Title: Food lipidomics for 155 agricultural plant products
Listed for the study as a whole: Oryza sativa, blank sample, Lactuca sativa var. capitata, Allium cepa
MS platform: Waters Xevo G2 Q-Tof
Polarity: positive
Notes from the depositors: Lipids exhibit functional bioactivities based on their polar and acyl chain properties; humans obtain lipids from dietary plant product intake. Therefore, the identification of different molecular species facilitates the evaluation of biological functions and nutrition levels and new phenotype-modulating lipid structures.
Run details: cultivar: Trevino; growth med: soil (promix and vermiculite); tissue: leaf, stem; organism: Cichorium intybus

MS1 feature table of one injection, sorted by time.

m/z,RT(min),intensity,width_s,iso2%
249.1530,0.40,4.2e2,3,-
137.1322,0.41,7.3e2,3,-
283.1707,0.41,6.3e2,4,-
133.1020,0.41,5.0e2,8,-
233.1552,0.41,4.6e2,4,-
199.1658,0.42,4.8e2,6,-
123.0819,0.42,3.4e2,11,-
251.1284,0.42,3.4e2,5,-
205.1438,0.42,3.3e2,5,-
119.0871,0.43,3.8e2,12,-
149.9297,0.44,6.4e2,4,-
135.1176,0.44,5.0e2,4,-
269.1684,0.44,4.2e2,3,-
149.1319,0.44,4.0e2,8,-
228.1951,0.44,3.5e2,3,-
227.1021,0.44,3.3e2,5,-
283.1826,0.45,6.5e2,6,-
229.1437,0.45,5.4e2,6,-
211.1287,0.46,5.0e2,4,-
183.1382,0.46,4.2e2,3,-
165.1309,0.46,3.8e2,3,-
146.9800,0.46,3.7e2,10,-
228.1994,0.46,3.4e2,2,-
185.1543,0.47,4.4e2,5,-
273.1839,0.47,3.2e2,2,-
175.1467,0.47,3.2e2,4,-
199.1793,0.48,4.7e2,4,-
257.1203,0.48,3.2e2,2,-
188.9555,0.49,3.5e2,4,-
245.1187,0.49,3.4e2,9,-
344.1490,0.49,7.3e2,4,-
239.1276,0.49,4.0e2,3,-
169.1284,0.49,3.3e2,4,-
283.1575,0.50,4.8e2,3,-
121.1016,0.50,4.0e2,1,-
291.1879,0.50,3.6e2,3,-
291.1982,0.51,5.5e2,5,-
268.1843,0.51,4.6e2,2,-
197.1178,0.51,7.3e2,4,-
170.1295,0.51,5.4e2,6,-
